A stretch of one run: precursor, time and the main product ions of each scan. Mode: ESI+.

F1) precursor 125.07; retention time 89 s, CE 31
56.17	8
56.95	4
68.26	15
69.18	100
70.24	6
79.21	15
80.05	7
81.07	26
82.10	34
83.09	16
84.22	50
85.20	15
95.23	17
96.19	37
97.15	92
98.17	45
106.40	41
107.22	82
108.12	32
108.94	5
116.20	4
125.23	10

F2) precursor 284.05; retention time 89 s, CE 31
152.20	100

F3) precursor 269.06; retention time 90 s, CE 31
137.17	100

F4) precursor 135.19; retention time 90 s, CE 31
89.13	100

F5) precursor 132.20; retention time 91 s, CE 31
86.24	100

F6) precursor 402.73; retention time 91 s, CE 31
271.05	100
329.24	7
384.54	4
385.14	6

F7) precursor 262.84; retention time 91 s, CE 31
131.15	16
132.12	100
148.16	13
149.08	18
173.07	54
174.00	6
184.95	11
187.03	58
203.01	6
204.17	36
205.28	7
213.01	8
215.96	82
217.00	28
217.91	14
219.06	6
230.31	18
230.92	99
234.05	7
243.88	54
244.98	29
245.93	6

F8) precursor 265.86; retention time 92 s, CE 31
132.20	59
133.15	5
135.12	27
150.15	28
176.12	12
180.42	6
189.93	5
191.15	100
192.07	38
193.14	5
202.17	6
218.98	66
220.08	16
220.96	8
229.08	10
233.01	6
234.00	9
237.05	11
247.07	37
248.11	26
249.03	8
251.08	38

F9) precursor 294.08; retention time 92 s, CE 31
276.17	100

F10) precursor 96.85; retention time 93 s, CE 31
55.12	30
67.56	28
69.25	100
69.90	61
78.86	91

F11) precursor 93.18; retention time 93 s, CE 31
57.07	8
74.12	4
75.08	100

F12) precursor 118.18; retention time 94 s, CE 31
72.17	100

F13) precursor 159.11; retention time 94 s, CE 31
99.14	100
100.10	64
117.18	10
141.17	17

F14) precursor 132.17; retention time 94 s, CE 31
86.14	100

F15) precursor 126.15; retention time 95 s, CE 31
109.05	100

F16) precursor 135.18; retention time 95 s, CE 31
89.11	100

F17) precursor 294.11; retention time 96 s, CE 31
276.16	100

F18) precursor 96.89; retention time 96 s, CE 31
55.20	44
67.32	6
68.43	9
69.19	100
79.15	99
79.93	6
97.13	8

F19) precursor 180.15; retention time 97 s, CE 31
86.13	4
110.06	23
123.19	3
133.13	38
134.15	48
135.14	46
137.09	100
138.14	14
145.11	5
150.96	3
152.08	9
153.02	5
161.36	7
162.08	43
163.12	75
164.98	6
180.10	56

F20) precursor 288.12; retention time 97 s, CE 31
270.15	100

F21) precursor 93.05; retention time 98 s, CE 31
57.15	12
75.12	100

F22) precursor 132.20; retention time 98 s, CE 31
86.14	100

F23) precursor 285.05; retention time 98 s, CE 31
153.15	100

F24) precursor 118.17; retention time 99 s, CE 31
72.13	100

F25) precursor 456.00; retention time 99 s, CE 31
223.14	4
276.14	3
420.16	4
438.11	100
443.73	4
449.64	6

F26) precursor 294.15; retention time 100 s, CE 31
276.16	100

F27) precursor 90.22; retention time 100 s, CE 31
61.34	21
62.16	46
72.05	100
73.04	7

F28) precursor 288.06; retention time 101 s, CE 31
270.16	100

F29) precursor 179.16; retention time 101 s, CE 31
133.10	13
134.18	4
147.04	5
150.11	5
151.11	11
160.11	4
161.04	6
162.07	100
163.08	11
179.14	12

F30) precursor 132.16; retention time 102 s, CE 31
86.16	100

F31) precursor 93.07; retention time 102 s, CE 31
57.15	13
75.05	100

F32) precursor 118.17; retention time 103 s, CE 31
72.12	100

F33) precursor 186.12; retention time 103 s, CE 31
77.12	5
95.06	6
110.12	63
111.19	9
120.03	7
123.20	20
126.09	6
138.19	5
139.14	19
140.10	15
141.16	7
143.11	12
149.07	11
151.13	16
153.02	8
154.03	6
157.11	20
158.24	7
167.09	100
168.25	58
169.09	92
170.10	46

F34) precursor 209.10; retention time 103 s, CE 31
192.14	100

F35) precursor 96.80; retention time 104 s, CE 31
67.29	25
69.18	51
79.21	100

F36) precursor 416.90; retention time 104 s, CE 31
192.07	23
209.05	100

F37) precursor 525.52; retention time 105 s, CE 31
157.13	4
185.03	12
314.10	5
415.31	15
424.43	12
433.34	22
502.20	3
507.32	9
507.95	8
516.41	100
517.46	3

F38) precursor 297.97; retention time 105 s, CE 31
152.08	100
166.08	19

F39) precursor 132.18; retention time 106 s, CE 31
86.25	100

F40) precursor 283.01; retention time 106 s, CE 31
137.08	100

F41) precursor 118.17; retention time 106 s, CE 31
72.09	100

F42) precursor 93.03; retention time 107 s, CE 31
57.18	10
75.04	100

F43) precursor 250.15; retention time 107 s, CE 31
136.04	100
137.12	5
232.08	4

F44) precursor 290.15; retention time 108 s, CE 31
171.18	3
272.14	100

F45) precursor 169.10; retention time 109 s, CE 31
107.16	9
109.21	4
123.18	18
124.07	4
137.00	17
140.06	4
141.20	44
150.22	12
151.07	100
152.14	8

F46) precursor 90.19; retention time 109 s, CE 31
60.43	3
61.40	17
62.08	46
72.10	100
73.23	3

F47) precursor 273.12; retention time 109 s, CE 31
84.16	4
86.14	27
129.17	8
147.19	4
186.28	3
215.05	11
223.29	100
224.30	3
243.10	18
260.27	10
261.23	3
266.95	4

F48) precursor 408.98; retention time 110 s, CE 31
129.15	4
197.21	5
215.19	66
216.14	7
223.04	4
243.11	100
244.16	10
260.24	7
278.63	5
343.41	13
352.25	11
372.04	9
382.02	7
390.89	34
391.96	3
399.98	40

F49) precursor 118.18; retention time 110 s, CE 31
72.13	100

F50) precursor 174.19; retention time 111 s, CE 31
127.18	18
128.20	100
157.16	3

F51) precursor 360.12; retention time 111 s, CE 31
124.10	4
180.08	4
198.05	100

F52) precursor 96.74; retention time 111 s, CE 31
69.17	100
79.04	62

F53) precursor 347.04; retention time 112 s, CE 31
128.20	4
174.14	100

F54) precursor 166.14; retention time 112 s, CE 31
120.13	100

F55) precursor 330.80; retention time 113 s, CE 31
120.09	7
166.07	100

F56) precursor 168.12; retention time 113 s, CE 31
120.20	20
121.12	100
122.13	5
149.98	5

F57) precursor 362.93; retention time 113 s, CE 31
166.06	26
193.90	13
195.10	13
196.11	12
197.28	16
198.15	44
200.08	6
246.99	6
281.06	8
285.14	6
286.17	7
287.02	27
300.26	6
316.16	10
317.03	10
325.90	10
335.48	6
340.61	8
344.13	100
345.15	46
353.15	8
355.95	6

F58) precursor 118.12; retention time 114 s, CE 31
72.19	100

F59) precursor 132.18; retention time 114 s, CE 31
86.10	100

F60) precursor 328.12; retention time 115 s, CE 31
310.26	100

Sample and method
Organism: Rattus norvegicus
Acquired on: Thermo Q Exactive Orbitrap
Sample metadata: method: positive mode, reversed phase C18-PFP; material: brain tissue; chromatography: Reversed phase; ACE Excel 2 C18-PFP (100 x 2.1mm, 2um)
Study: Cocaine administration and withdrawal
Repository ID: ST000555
